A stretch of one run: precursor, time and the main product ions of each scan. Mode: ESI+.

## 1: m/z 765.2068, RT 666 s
762.5209 160
762.0213 181
746.4992 124
746.1699 115
745.8441 294
745.5057 300
717.4915 138
717.1548 243
716.8268 572
716.4861 1000
716.3795 138
716.1615 394
702.4864 128
702.1516 221
701.8135 206
701.4856 227
687.1361 138
668.1311 204
667.7892 229
667.4610 146
555.3643 157
496.3345 114
489.8302 129
482.8186 120
468.2995 170
460.3018 114
453.3007 181
439.2925 113
438.2901 176
409.2738 141
395.2516 129
381.2351 234
359.2312 149

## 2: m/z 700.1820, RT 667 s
697.4763 849
697.2175 561
697.1425 1000
696.9661 390
696.8126 537
696.7113 414
682.4633 370
679.4648 468
621.4228 327
505.3365 423
491.3218 356
467.3141 429
460.3036 387
447.2930 446
438.2944 440
433.2800 311
431.2846 367
409.2711 338
375.2363 317
117.0945 483

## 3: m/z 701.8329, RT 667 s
699.7295 624
699.4844 938
699.2285 1000
698.9790 641
682.4637 493
679.4550 395
621.4200 474
525.3580 424
518.3461 398
505.3362 440
496.8359 447
491.3180 522
489.3237 411
467.3118 476
460.3023 483
447.2945 648
438.2923 544
433.2780 475
431.2826 809
409.2699 532
402.2621 502
389.2532 471
380.2486 448
351.2275 400
175.1363 459

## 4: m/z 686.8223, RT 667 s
683.8022 115
683.4681 177
683.1376 188
682.8046 78
679.4626 108
671.4490 83
671.2057 106
668.4609 172
668.1257 567
667.7946 1000
667.4595 927
621.4211 118
525.3574 117
505.3377 128
496.3370 121
487.3294 83
467.8156 81
467.3105 112
447.2947 180
438.2908 138
409.2684 136
389.2550 161
380.2503 116
233.1787 92
175.1370 114
117.0952 104
115.0801 78

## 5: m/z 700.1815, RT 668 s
697.4774 953
697.2164 816
697.1425 653
696.9650 679
696.8055 759
696.7168 1000
679.4579 628
621.4183 689
563.3724 581
525.3558 382
505.3384 477
496.3346 509
491.3203 390
489.3202 616
467.3109 803
460.3005 457
447.2943 555
438.2900 520
433.2801 518
431.2804 555
409.2684 519
389.2577 524
117.0955 442

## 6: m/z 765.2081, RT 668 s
761.7629 448
761.5157 287
745.8420 353
737.5052 246
717.1548 370
716.8202 437
716.4935 1000
716.1603 624
709.4701 230
702.4899 291
701.8135 498
701.4793 618
686.8099 274
679.4711 230
667.4620 298
526.3395 355
504.3292 357
477.3064 248
468.3013 365
467.3180 311
453.2959 341
439.2817 294
431.2730 291
417.2631 318
395.2501 254
371.2426 268
175.1351 230
157.1261 259
150.0984 254
132.1050 248
99.0846 366

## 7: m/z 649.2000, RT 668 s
647.4326 1000
646.9647 451
646.4605 574
621.4202 566
612.4330 467
562.3757 590
556.3702 463
505.3367 496
503.3147 312
497.3213 447
496.8344 394
496.3273 512
467.3116 389
454.2943 369
438.3048 422
424.2721 394
419.2822 361
409.2744 652
395.2572 471
313.2061 529
175.1353 697
117.0952 422
81.0369 365

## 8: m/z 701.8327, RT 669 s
699.7323 558
699.4736 1000
699.2283 909
698.9778 567
679.4611 722
665.4449 667
496.3335 558
489.3249 811
460.3006 774
447.2952 779
433.2786 609
431.2813 659
409.2681 703
117.0955 628

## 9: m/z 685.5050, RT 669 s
683.4596 100
683.1339 361
682.9622 92
682.8016 414
682.7048 137
682.4639 1000
682.2031 283
682.1323 482
681.9545 231
679.4611 203
668.1251 92
667.7924 192
667.4574 226
621.4165 136
563.3754 106
525.3512 106
505.3344 196
496.8350 90
496.3296 160
467.8131 92
467.3143 188
447.2975 188
438.2886 210
409.2677 173
389.2532 129
380.2498 130
175.1383 93
117.0950 90

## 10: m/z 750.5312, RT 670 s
748.5257 226
748.3153 224
747.9938 266
747.8466 248
747.7722 266
747.5046 303
747.2552 496
747.0052 278
746.7723 415
731.4980 640
731.1652 1000
730.8329 870
707.7203 252
702.4808 415
702.1460 925
701.8147 956
701.4786 888
687.1403 311
686.8065 305
505.3403 286
496.3330 226
475.3040 258
453.2912 230
438.2909 374
419.2606 234
402.2585 297
359.2244 232
186.1315 272
175.1361 234
157.1253 398
133.0901 293
117.0946 384

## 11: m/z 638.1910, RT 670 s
636.4385 447
635.4329 1000
634.5165 404
613.9314 385
504.3325 399
496.3282 404
453.3069 615
388.2484 375
381.2390 409
133.0898 437
108.0889 692
80.9527 370

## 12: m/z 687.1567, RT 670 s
685.4501 920
680.4639 427
679.4599 864
668.1226 408
667.7922 736
667.4600 653
621.4216 811
563.3801 684
525.3521 557
505.3333 703
496.8337 422
496.3303 678
467.3102 849
447.2948 767
438.7891 440
438.2894 915
409.7721 402
409.2705 1000
389.2570 965
380.2487 548
313.2011 443
175.1371 411
117.0951 530

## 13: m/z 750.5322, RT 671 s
748.5223 394
747.5093 464
747.2541 660
747.0106 410
746.8344 212
731.1683 497
709.4746 266
707.4716 329
702.4824 673
702.1503 970
701.8172 1000
701.4802 765
687.4823 224
687.1396 593
686.8015 626
679.4581 224
621.4155 242
505.3397 303
504.3273 290
482.3271 216
475.3120 379
438.2967 209
433.2809 242
424.7751 266
424.2774 246
395.2591 290
389.2490 251
388.2563 229
186.1292 406
115.0807 248
99.0858 322

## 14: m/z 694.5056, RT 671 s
692.9657 302
692.7216 356
692.4714 1000
692.2183 778
692.1249 329
691.9706 620
679.4596 294
668.1242 236
576.3874 196
547.3645 293
525.8589 205
525.3502 264
518.3444 460
505.3375 217
496.3339 319
489.8251 258
489.3221 621
467.3095 412
460.8062 322
460.3045 598
447.2954 309
438.7945 340
438.2916 513
433.2778 340
431.7826 202
431.2839 622
409.7705 366
409.2719 526
402.7651 220
402.2624 401
389.2529 342
380.2487 324
375.2383 300
373.2345 252
175.1368 202
117.0955 337

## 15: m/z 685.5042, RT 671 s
683.1288 335
682.8033 501
682.7056 257
682.4634 1000
682.2073 509
682.1331 647
681.9527 428
680.4634 282
679.4601 545
667.4589 285
621.4177 660
563.3790 349
554.3781 284
525.3498 463
505.3322 433
496.3300 706
467.8126 364
467.3081 766
447.2933 755
438.7957 441
438.2908 612
409.2724 590
389.2542 531
380.2516 410
313.2010 383
117.0948 401

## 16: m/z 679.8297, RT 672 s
678.2110 211
677.9610 243
677.7134 193
677.4584 350
621.4218 185
583.8947 198
563.3736 207
554.8719 169
554.3715 364
525.8524 217
525.3508 452
505.3370 316
496.8344 359
496.3347 690
467.8103 264
467.3115 673
447.2963 719
439.2927 184
438.7949 274
438.2904 719
429.2852 171
409.7703 219
409.2715 1000
389.2531 650
380.7549 294
380.2498 553
371.2442 321
351.2306 336
342.2234 184
331.2099 184
313.2032 290
233.1780 180
186.1273 351
175.1371 247
157.1266 199
117.0962 368

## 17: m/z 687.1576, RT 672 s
685.4580 1000
679.4648 846
621.4216 521
563.3817 578
525.3569 576
505.3373 670
496.3340 660
467.8139 402
467.3134 731
447.2959 872
438.7927 426
438.2914 868
409.7707 488
409.2691 715
389.2546 777
380.2510 676
117.0961 486

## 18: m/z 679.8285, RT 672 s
677.9661 256
677.7161 215
677.4677 309
621.4194 241
612.9205 180
583.9001 169
583.3932 209
563.3802 217
554.3755 306
525.8564 313
525.3563 480
505.3355 428
496.8346 418
496.3336 735
467.8152 498
467.3127 754
447.2972 700
439.2939 170
438.7924 608
438.2903 1000
429.2905 184
409.7723 322
409.2698 990
389.2558 537
380.7501 192
380.2506 514
371.2449 276
351.2306 407
331.2124 211
313.2028 229
233.1776 265
186.1290 222
175.1373 280
157.1080 154
117.0953 323
99.0849 160

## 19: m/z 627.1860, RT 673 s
625.4677 351
624.9521 963
624.4586 1000
216.9258 149

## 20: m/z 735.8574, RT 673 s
733.1843 136
732.8402 217
732.1786 201
718.9833 183
718.7252 239
717.4981 227
717.1592 289
716.8245 477
716.4962 1000
716.1604 905
701.4913 177
687.8132 389
687.4724 976
687.1356 940
686.8046 736
482.3180 189
477.3059 158
467.3153 141
448.3047 126
447.2930 131
424.2728 153
409.2772 138
395.2591 157
389.2528 197
373.2443 153
371.2469 144
233.1790 136
175.1358 213
132.1071 323
117.0945 174

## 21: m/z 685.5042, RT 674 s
682.8058 302
682.4633 497
680.4647 422
679.4604 888
621.4216 866
563.3802 681
554.8724 309
554.3762 350
525.8552 324
525.3538 608
505.3353 648
496.8354 344
496.3334 639
467.8156 365
467.3119 924
447.2960 805
438.7918 456
438.2906 1000
409.7709 331
409.2693 733
389.2523 736
380.2485 674
331.2136 307
313.2023 435
175.1372 402
117.0955 530

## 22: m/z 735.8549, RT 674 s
733.7546 128
733.1694 134
716.8244 300
716.4961 342
716.1551 633
709.4764 110
688.1365 137
687.8131 341
687.4776 509
687.1387 1000
686.8013 785
651.4355 122
621.4205 194
598.4036 119
563.3735 194
505.3370 161
487.3291 125
482.3201 172
467.3090 159
453.2962 206
438.2920 113
424.2728 177
389.2553 171
380.2594 120
371.2487 131
132.1075 138
117.0964 324
99.0858 160

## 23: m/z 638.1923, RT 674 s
636.4050 375
635.4378 1000
527.3314 375
460.2959 375
447.2881 429
409.2690 512

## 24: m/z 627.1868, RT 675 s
625.4470 521
625.3922 205
624.9548 847
624.4525 1000
432.2682 197
424.2888 190

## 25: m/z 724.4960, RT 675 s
724.5007 74
722.4882 32
722.1651 54
721.8310 113
721.5007 223
721.1635 275
721.0034 28
720.8271 234
714.4919 25
707.7209 37
707.4690 31
703.1444 36
702.8209 109
702.4861 317
702.3995 23
702.1500 624
701.8162 1000
701.4814 746
687.4744 32
687.1377 57
686.8107 89
685.4504 25
679.4626 35
563.3673 22
540.3594 28
496.3321 32
453.2982 24
438.2888 46
424.2789 32
409.2684 36
389.2481 22
233.1823 22
226.9545 26
175.1368 23
157.1075 31
132.1052 105

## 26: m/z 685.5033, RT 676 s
680.4626 330
679.4589 972
621.4204 678
563.3763 547
554.3745 406
525.8517 294
525.3515 547
505.3361 727
496.8305 412
496.3301 725
467.8124 489
467.3099 834
447.2936 1000
438.7931 435
438.2889 838
409.7696 316
409.2683 919
389.2512 641
380.7502 359
380.2485 693
351.2287 470
313.2004 398
233.1782 287
186.1287 308
175.1373 299
157.1068 298
117.0952 554

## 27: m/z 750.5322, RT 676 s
737.5075 491
735.4962 578
702.1481 464
701.8154 587
687.4744 608
687.1373 1000
686.7985 806
621.4199 519
563.3749 405
562.3688 490
533.3458 614
525.8502 400
505.3336 658
504.3309 437
496.3301 517
475.3102 573
467.3076 645
447.2952 706
446.2902 507
438.7875 434
438.2889 458
409.2687 473
389.2556 458
388.2472 442

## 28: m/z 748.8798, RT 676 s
747.2559 534
746.7642 539
746.5200 441
746.1714 531
745.8387 895
745.5123 979
745.1669 1000
737.5134 499
702.1476 527
701.8132 874
701.4777 820
687.4666 744
687.1349 723
686.7927 855
637.4094 434
621.4167 497
563.3766 478
533.3472 830
505.3332 555
504.8320 480
504.3316 466
475.3075 529
467.3098 417
447.2966 415
446.7869 461
446.2915 457
438.2885 480
417.2625 548
389.2477 431
388.2427 597
380.2443 492
233.1786 501
117.0971 413

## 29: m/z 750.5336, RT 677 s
747.0032 321
737.5021 448
735.8402 321
735.4993 598
701.8209 343
701.4739 301
687.1371 710
686.8019 1000
679.4554 335
621.4152 504
533.3523 315
525.3499 283
496.3280 336
475.3043 556
467.3073 373
447.2990 330
446.2834 531
438.2866 295
417.2774 335
409.2657 307
389.2478 346
388.2439 333
117.0936 329

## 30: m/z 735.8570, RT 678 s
687.7982 357
687.4658 712
687.1382 1000
686.8021 896
540.8621 309
511.8377 339
511.3349 309
505.3368 282
496.8367 270
482.3122 413
467.3103 386
453.7982 241
453.2985 269
447.2898 348
438.7980 247
438.2940 310
424.7725 252
424.2747 359
419.2652 376
409.2666 314
389.2505 239
175.1340 242
117.0948 358

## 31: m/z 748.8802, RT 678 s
747.0167 738
746.7581 796
746.5161 574
746.1614 484
745.8323 995
745.5040 1000
745.1519 517
744.9812 479
737.4983 670
701.8118 600
701.4905 436
687.4723 796
687.1390 720
686.8077 798
562.8703 577
562.3624 451
504.3243 655
496.3258 620
482.3212 461
475.8092 463
475.3064 861
467.3100 519
447.2904 428
446.2882 494
431.2838 499
417.2676 539
409.2694 637
405.2462 829
389.2502 521

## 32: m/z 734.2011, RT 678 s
731.1577 382
730.8317 266
723.4902 179
709.4723 210
687.8061 220
687.4711 654
687.1357 1000
686.8010 762
679.4584 214
583.3898 173
540.3592 183
511.8361 189
511.3407 262
505.3312 178
496.8373 267
482.3111 186
453.7991 217
453.2929 269
433.2798 168
424.2758 252
409.2672 258
395.2506 267
186.1273 170
117.0944 212

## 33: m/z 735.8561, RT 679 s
733.4877 290
733.2352 305
687.4745 652
687.1387 1000
686.8055 594
679.4608 254
651.4341 256
525.3561 244
511.3365 382
496.3335 299
482.3155 315
467.8077 226
467.3071 224
453.2923 251
447.2941 305
438.2858 352
424.7758 216
424.2747 272
419.2626 233
409.2635 343
380.2463 292
117.0945 226
99.0839 244

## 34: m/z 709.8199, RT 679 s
708.2228 32
707.9689 70
707.7164 82
707.4779 87
707.1479 59
706.8189 128
706.4840 167
706.1530 101
688.4764 43
688.1398 135
687.8083 386
687.4727 657
687.3849 21
687.1385 1000
686.8038 900

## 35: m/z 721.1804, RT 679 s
719.4499 123
719.2340 161
718.9833 446
718.7292 427
718.4731 260
718.2321 115
717.9988 123
717.4863 223
703.4805 131
703.2271 249
702.9799 195
702.8167 117
702.4842 245
702.1520 479
701.8122 875
701.4822 1000
621.4227 116
563.3776 157
489.3335 141
447.2917 153
438.2892 181
409.2719 184
389.2536 156
380.2480 131
215.1493 134
175.1378 158
132.1056 328
117.0965 158
99.0863 161
86.1009 252

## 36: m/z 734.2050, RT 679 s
731.8398 158
731.4959 156
731.1701 278
730.8282 227
709.4738 180
687.7960 247
687.4738 598
687.1408 1000
686.8057 718
679.4571 158
651.4302 182
554.3671 209
540.3589 200
511.3366 308
482.3163 281
453.2946 357
447.2980 265
438.2885 238
424.2749 192
419.2592 226
409.2737 175
395.2472 173
380.2496 152
361.2236 167
313.2013 168
186.1312 167

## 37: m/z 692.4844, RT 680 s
690.4869 232
689.4745 352
689.2211 314
689.1448 416
688.9770 295
688.8105 1000
688.4760 780
687.4736 275
675.4553 243
675.1982 518
674.9567 211
674.7006 855
674.4451 454
547.8708 182
525.3510 198
518.3415 221
489.3222 271
467.3057 171
461.2997 175
460.3087 221
409.7641 171
402.2656 188
389.2546 166
380.7507 234
380.2444 189
157.1284 204

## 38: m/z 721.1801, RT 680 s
719.4792 325
718.9778 393
718.7273 480
718.4812 466
717.7464 244
717.4832 225
703.4817 268
703.2285 318
702.1454 475
701.8165 1000
701.4837 862
679.4709 213
621.4140 303
563.3808 229
525.3577 258
467.3077 265
460.3022 355
447.2959 417
438.2908 213
433.2780 309
409.7745 231
402.2604 240
380.2503 272
132.1041 443
117.0957 395

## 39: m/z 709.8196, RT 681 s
708.2193 63
707.9732 120
707.8240 25
707.7205 73
707.4853 107
707.1543 170
706.8218 395
706.4877 511
706.3969 23
706.1509 287
705.8187 21
692.2217 28
688.4807 43
688.1418 143
687.8051 385
687.4752 701
687.1390 1000
687.0591 33
686.8048 875
431.2840 20

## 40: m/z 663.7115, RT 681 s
661.4485 700
660.9408 500
660.6918 1000
660.4336 527
660.1841 991
584.3830 409
583.3985 345
562.3752 491
526.3444 468
469.2944 427
439.2818 509
403.2554 359
226.9536 550

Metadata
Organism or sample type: Mus musculus
Mass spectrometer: impact
Study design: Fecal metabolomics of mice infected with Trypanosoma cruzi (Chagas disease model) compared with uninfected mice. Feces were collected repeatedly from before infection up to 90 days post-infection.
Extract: 50% methanol
Health: healthy
Infection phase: post
Method: LC-MS C18 positive ESI, maXis Impact
Material: feces
Time: day 64 post-infection
Treatment: uninfected control
Latitude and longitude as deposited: 32.84 N, 117.26 W
MassIVE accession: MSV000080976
